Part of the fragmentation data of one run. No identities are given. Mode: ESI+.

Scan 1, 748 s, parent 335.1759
mz,intensity
193.0597,4
205.0663,3
213.2140,4
215.1440,7
223.0113,21
243.2212,47
249.2114,2
253.2081,3
271.2259,33
277.1662,10
279.1239,100
281.1516,7
295.1489,3
317.2670,7

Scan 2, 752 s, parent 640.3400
mz,intensity
388.4272,6
433.2618,9
434.1996,19
510.4773,6
542.4872,5
580.4146,4
581.8136,3
583.4305,6
584.3321,41
587.6727,5
596.2184,3
621.8900,5
622.7564,12
623.4857,100

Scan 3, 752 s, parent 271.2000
mz,intensity
113.1487,5
121.1489,13
159.0603,34
165.1747,3
171.1053,3
187.2192,4
197.1415,2
213.2177,5
215.1506,100
225.2079,5
229.1431,4
235.1402,3
253.1998,18
254.2054,3

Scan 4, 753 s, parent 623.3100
mz,intensity
147.1169,7
148.1203,4
189.1640,3
244.9975,8
295.1098,4
296.1129,3
321.0285,4
377.0917,7
378.0948,7
433.1544,44
434.1574,65
435.1600,12
566.2514,3
623.3171,100

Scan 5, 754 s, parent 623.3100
mz,intensity
271.3322,9
272.2391,15
335.2034,11
336.2081,15
378.1409,8
433.2467,44
434.2035,59
435.1929,13
509.2833,9
510.2642,35
511.2471,31
565.5561,12
566.3550,76
567.3326,100

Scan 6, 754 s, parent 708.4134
mz,intensity
184.0552,47
319.2838,25
425.2880,21
480.3885,37
562.5594,24
578.6350,21
587.3057,23
611.7048,20
621.4890,100
645.9355,22
647.6708,32
650.6265,42
676.4993,23
691.6642,41

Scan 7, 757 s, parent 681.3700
mz,intensity
184.0910,22
262.3174,28
421.1418,17
437.2685,28
551.5002,57
567.3796,16
593.4180,28
621.3094,82
622.4647,100
623.4230,25
635.4703,16
663.3166,95
664.4260,38
672.4290,17

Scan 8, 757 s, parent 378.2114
mz,intensity
97.1227,38
99.0582,58
100.9986,23
111.1187,30
113.1193,34
115.1256,47
123.0519,19
141.1425,31
157.0572,27
248.2181,43
318.1260,38
359.2737,21
360.2426,100
361.1917,81

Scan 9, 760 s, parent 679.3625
mz,intensity
184.0551,100
185.1484,5
447.2993,6
449.1301,5
477.4380,5
533.4510,5
548.6385,5
549.3823,21
605.3831,6
619.5703,13
621.4804,5
660.8568,6
661.4953,41
662.5980,33

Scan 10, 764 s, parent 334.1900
mz,intensity
97.1118,18
101.1353,30
109.1313,20
111.0831,19
115.1390,28
131.1647,15
149.0902,20
157.1558,18
169.1982,25
171.1792,32
274.2238,28
299.2456,21
316.1973,69
317.1920,100

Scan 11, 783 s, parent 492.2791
mz,intensity
111.0931,13
113.1392,16
114.9979,21
123.0656,16
248.1955,16
362.2203,40
404.3361,14
417.1856,11
432.3297,24
456.5280,18
457.3185,22
473.3777,69
474.3427,100
475.3765,86

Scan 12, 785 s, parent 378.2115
mz,intensity
97.1192,37
99.1232,73
101.0980,39
111.0351,39
113.1174,38
115.0166,45
123.1295,42
137.1679,27
157.0903,41
231.0503,20
248.2217,39
318.1473,19
360.2380,100
361.2097,72

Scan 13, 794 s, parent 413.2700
mz,intensity
171.0801,7
209.1532,8
255.2427,8
283.1478,15
301.1213,100
312.3039,41
313.3542,14
325.1614,9
339.2055,9
353.2202,13
355.3256,7
367.1926,9
395.2749,48
396.2616,8

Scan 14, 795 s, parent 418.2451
mz,intensity
85.0833,33
127.1118,100
149.0770,14
261.1458,10
275.0799,97
289.2145,10
293.1458,62
359.2304,21
361.2707,13
363.1999,27
373.2976,8
383.3690,14
401.2003,91
402.3539,20

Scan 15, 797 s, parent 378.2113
mz,intensity
97.1211,40
99.0014,77
101.1211,43
110.9678,31
113.1109,58
115.0749,67
123.1290,44
155.1442,21
157.1111,42
248.1786,40
342.3660,24
343.2744,25
360.1476,100
361.2480,92

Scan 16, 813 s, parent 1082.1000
mz,intensity
573.0842,62
601.1061,89
619.1300,13
829.9720,2
1063.1439,3
1064.4977,33
1065.1830,100
1065.8246,2

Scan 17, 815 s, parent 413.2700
mz,intensity
171.0717,7
209.1858,5
223.1246,7
267.1228,6
281.1832,7
283.2052,14
301.1602,100
325.2086,10
353.2729,17
367.2913,6
377.2271,6
394.3153,11
395.3193,41
396.3102,7

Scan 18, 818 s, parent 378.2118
mz,intensity
97.1025,44
99.1189,48
101.1003,27
110.9426,29
113.0459,25
115.1232,37
123.1026,45
137.1509,18
141.0782,30
157.1200,45
248.2036,32
318.2533,23
360.1443,100
361.2716,68

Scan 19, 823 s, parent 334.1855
mz,intensity
97.1197,15
101.1379,36
109.1164,20
111.1431,15
113.1141,13
115.1510,30
141.0242,17
149.1292,15
155.1924,13
169.1273,33
298.9464,19
306.3824,16
316.2770,87
317.2029,100

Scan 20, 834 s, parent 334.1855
mz,intensity
97.1043,29
99.0142,22
101.0775,36
111.1073,19
113.1438,25
115.1040,30
123.1283,18
131.0595,18
169.2014,38
171.0890,22
274.2896,22
299.2122,17
316.1863,86
317.2188,100

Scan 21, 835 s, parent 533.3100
mz,intensity
311.3224,13
403.2211,31
433.3450,17
445.0805,17
457.3412,11
473.1572,47
475.2995,33
489.3431,11
497.4495,12
498.3615,11
514.5765,24
515.3691,100
516.2902,37
524.8240,37

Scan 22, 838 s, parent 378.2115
mz,intensity
97.1095,66
99.0539,50
111.1284,27
113.0426,42
123.1598,29
141.1521,23
155.0897,20
157.0519,50
248.1862,51
290.2483,18
318.1573,34
343.2879,19
360.2746,100
361.2170,63

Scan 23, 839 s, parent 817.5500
mz,intensity
219.2096,41
283.1064,54
457.1489,21
571.5911,23
573.4822,28
627.4298,24
631.4884,22
687.5049,96
743.5090,46
757.3841,58
758.5916,47
759.5459,35
799.4589,100
800.7528,27

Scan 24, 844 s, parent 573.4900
mz,intensity
135.1044,5
177.1814,4
217.1648,5
219.1798,7
235.2418,6
245.2798,9
263.3014,10
311.2577,72
319.2416,13
335.2740,5
337.2948,92
339.2905,100
555.4586,17
556.3896,6

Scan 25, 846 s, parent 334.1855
mz,intensity
99.1054,26
101.0944,21
123.1602,11
125.1516,10
149.0791,16
157.0526,15
169.1453,22
171.1612,23
274.2698,10
278.0230,10
298.2683,16
299.1894,18
316.1633,87
317.1968,100

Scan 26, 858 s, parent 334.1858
mz,intensity
101.1335,21
109.0823,10
115.1328,16
123.1328,14
149.0615,12
157.0738,14
167.1967,7
169.1411,25
171.1216,17
274.1569,19
283.2780,10
299.1142,12
316.1529,67
317.1710,100

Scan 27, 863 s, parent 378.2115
mz,intensity
97.1166,35
99.0981,47
101.0806,31
109.1423,17
113.0765,27
115.1516,34
123.1419,22
137.1295,18
141.0598,32
157.1642,37
248.2374,33
359.3644,19
360.3372,100
361.2669,55

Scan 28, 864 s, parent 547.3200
mz,intensity
135.0872,16
149.1364,13
210.1600,25
219.1751,24
237.1972,62
265.2158,15
311.3193,58
313.3090,69
417.1967,19
487.3953,15
489.1852,18
528.7029,22
529.4298,100
530.3930,63

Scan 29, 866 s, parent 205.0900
mz,intensity
97.1258,3
121.0736,6
123.0988,3
135.0897,5
145.0798,12
147.1867,8
149.0732,100
159.0756,17
161.1776,13
163.2128,13
164.0598,3
177.1522,18
187.1136,41
200.1818,5

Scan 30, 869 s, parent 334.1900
mz,intensity
101.0327,24
111.1346,16
113.1175,15
115.1462,18
125.1431,12
141.0738,16
149.1721,18
157.1640,12
169.1861,23
171.0601,24
180.2155,11
306.3143,11
316.2187,88
317.1716,100

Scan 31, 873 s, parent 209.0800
mz,intensity
123.1318,2
135.1527,3
149.0467,93
151.1696,7
167.0200,50
191.0548,100

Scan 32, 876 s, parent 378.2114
mz,intensity
113.1499,59
115.1003,78
123.1219,54
141.1251,38
155.0812,21
157.0961,39
171.1897,16
231.2639,25
248.1293,43
318.3052,28
343.2423,22
359.3191,42
360.3313,100
361.2852,82

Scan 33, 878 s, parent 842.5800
mz,intensity
428.3632,35
485.3314,65
523.5293,36
531.4090,34
598.4594,56
621.6306,36
666.5814,36
697.8090,40
754.6636,75
783.7357,40
784.6160,51
794.6877,59
824.4413,100
825.7143,58

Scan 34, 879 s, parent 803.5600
mz,intensity
167.1937,6
184.0733,71
219.1740,100
220.1775,72
221.1804,13
277.2318,6
307.0030,7
313.9900,6
424.1958,5
572.4337,6
662.1476,6
706.7651,6
716.4355,20
744.8633,5

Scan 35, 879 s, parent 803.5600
mz,intensity
203.1130,9
204.1586,4
219.1655,100
220.1528,72
221.1401,18
561.3657,4
673.4664,3
715.5188,6
716.4503,4
729.5303,4
730.4572,10
784.8510,9
785.9054,27
786.5760,31

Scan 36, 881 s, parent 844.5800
mz,intensity
222.0865,25
264.2551,48
369.2786,26
481.3463,30
484.5187,29
502.6765,100
520.6344,59
590.4645,36
724.6046,51
757.6337,41
783.9917,33
785.6304,89
826.8030,91
827.7596,79

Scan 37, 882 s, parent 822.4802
mz,intensity
184.1216,7
386.2674,12
461.0625,7
518.4362,8
523.5239,6
604.3575,100
637.5836,9
692.5663,6
735.7168,8
762.6382,16
763.5334,32
766.4606,13
804.0198,8
804.6505,17

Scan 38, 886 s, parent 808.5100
mz,intensity
241.1826,8
242.1825,4
370.2324,45
371.2224,34
372.2202,4
588.5051,47
589.4482,100
590.4086,20

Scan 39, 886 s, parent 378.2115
mz,intensity
99.1236,48
111.1101,25
113.0155,49
115.0664,36
137.1732,16
141.0898,21
151.0861,14
157.1063,30
231.2106,13
248.2222,38
289.3596,13
343.2451,30
360.1922,100
361.1621,57

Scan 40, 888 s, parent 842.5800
mz,intensity
356.2700,44
452.1440,51
603.6279,50
605.3704,35
610.4987,35
657.2727,35
697.3896,40
747.7126,37
781.3126,44
782.7048,41
783.5413,100
784.7368,38
824.7232,51
825.6622,45

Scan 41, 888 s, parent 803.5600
mz,intensity
184.0732,45
185.0775,7
214.9202,3
219.1743,100
220.1775,83
221.1810,19
227.1358,3
255.2529,3
295.1226,3
438.1349,3
656.3539,3
715.4307,16
716.4321,33
761.6324,3

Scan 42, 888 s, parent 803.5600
mz,intensity
203.1231,7
204.1487,4
219.1629,100
220.1515,80
221.1315,16
561.3458,3
673.5955,3
715.5287,15
716.5151,13
729.7670,4
730.5860,10
784.7856,7
786.0021,28
786.6405,34

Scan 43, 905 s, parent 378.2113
mz,intensity
95.0440,22
96.9294,34
98.9997,80
113.1531,48
115.1077,77
123.0529,38
141.1719,22
157.0739,44
231.1889,17
248.2582,34
343.1982,18
359.3803,23
360.3641,100
361.2706,68

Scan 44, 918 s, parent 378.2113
mz,intensity
97.0453,38
99.0275,54
101.0959,39
111.0995,37
113.0793,40
115.1028,50
123.0276,37
141.1422,40
157.1525,42
248.1819,41
318.1429,36
343.1654,33
360.2625,100
361.1077,74

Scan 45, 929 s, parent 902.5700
mz,intensity
287.0499,27
456.4121,29
469.3491,27
470.4260,23
603.6078,71
642.5798,21
646.3929,35
772.6891,51
815.5466,43
842.6886,36
844.6259,36
867.6183,26
884.7549,100
885.6973,50

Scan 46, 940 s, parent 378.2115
mz,intensity
95.1249,18
97.1007,35
99.0683,31
101.1375,21
113.1187,37
114.9957,48
131.1015,15
141.1807,17
157.1110,16
248.1801,30
318.2828,18
320.1735,14
360.3846,100
361.2163,67

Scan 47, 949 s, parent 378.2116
mz,intensity
99.0883,38
113.0987,41
115.1204,50
141.1463,36
142.1458,18
157.1215,42
231.1745,15
248.2203,38
316.8137,17
318.3626,21
343.3434,15
359.3130,31
360.2537,100
361.2346,87

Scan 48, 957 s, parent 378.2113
mz,intensity
97.0580,46
99.1064,63
111.1411,36
113.0964,36
115.0485,64
123.0448,40
137.1696,18
141.0630,41
157.0811,35
248.2372,52
343.1423,21
359.4069,29
360.2926,100
361.2338,62

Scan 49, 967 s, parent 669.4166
mz,intensity
308.1035,33
309.3178,32
362.3249,15
425.3481,15
481.3006,16
539.4120,51
555.2688,15
571.6091,40
581.2500,19
593.3858,30
609.4068,26
611.3755,100
651.5050,87
652.5517,20

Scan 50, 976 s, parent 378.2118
mz,intensity
99.0534,50
101.1102,23
109.1474,16
111.1092,26
113.1525,43
141.1546,22
157.1291,40
231.1150,14
248.2514,46
318.2593,16
342.3657,23
343.3050,16
360.3364,100
361.2804,62

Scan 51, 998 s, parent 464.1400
mz,intensity
102.0390,6
149.0450,28
220.2023,5
223.0615,7
335.0942,5
341.0186,14
342.0197,11
343.0162,100
359.0317,17
360.0280,14
361.0265,91
431.0869,34

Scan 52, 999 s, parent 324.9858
mz,intensity
139.1194,6
151.0875,6
177.1570,7
181.0972,9
193.1751,7
211.1967,18
237.2174,8
247.0760,9
251.2764,6
265.1281,18
267.2352,12
279.1864,11
289.1877,7
307.2848,100

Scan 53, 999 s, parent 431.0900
mz,intensity
147.0657,10
149.0450,52
150.0439,8
151.0416,14
167.0557,7
225.0432,7
326.9845,8
341.0180,26
342.0185,49
343.0159,100
359.0288,27
360.0292,46
361.0266,98
431.0876,10

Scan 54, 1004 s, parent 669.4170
mz,intensity
351.2328,4
539.4102,7
544.5166,6
545.7266,4
549.4323,11
555.3553,4
571.4672,58
581.5320,4
593.2637,6
607.4825,4
611.4360,100
639.4246,5
651.4064,8
652.5098,5

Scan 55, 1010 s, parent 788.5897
mz,intensity
601.6755,7
602.6505,11
603.6354,57
729.8570,4
730.6844,100

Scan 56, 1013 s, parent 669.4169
mz,intensity
479.1673,8
482.2827,9
525.2568,9
539.3027,8
541.5704,12
543.5566,28
544.4688,20
545.5521,65
549.4650,18
571.5747,100
575.0887,9
611.4505,80
651.5638,28
652.5526,9

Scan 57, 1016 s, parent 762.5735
mz,intensity
184.0738,3
575.6882,2
576.5770,4
577.5700,25
621.5520,76
704.6197,100
744.7121,2
745.6367,2

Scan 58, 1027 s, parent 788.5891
mz,intensity
601.6193,9
602.6503,14
603.6077,66
604.2401,3
730.6530,100

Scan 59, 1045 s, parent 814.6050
mz,intensity
627.7126,13
628.6917,25
629.6597,100
631.5692,2
755.6406,17
756.6860,75

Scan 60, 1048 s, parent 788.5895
mz,intensity
601.6132,2
602.8322,7
603.6157,100
604.2839,2
647.5741,19
730.6058,69

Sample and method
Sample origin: Homo sapiens
Mass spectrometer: LTQ Orbitrap Velos
Extract: chloroform/methanol lipid phase (MPLEx)
Material: hepatocarcinoma cell line cells
Method: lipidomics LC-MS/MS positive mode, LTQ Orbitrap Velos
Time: 72 h
Treatment: mock infection (no virus)
Project: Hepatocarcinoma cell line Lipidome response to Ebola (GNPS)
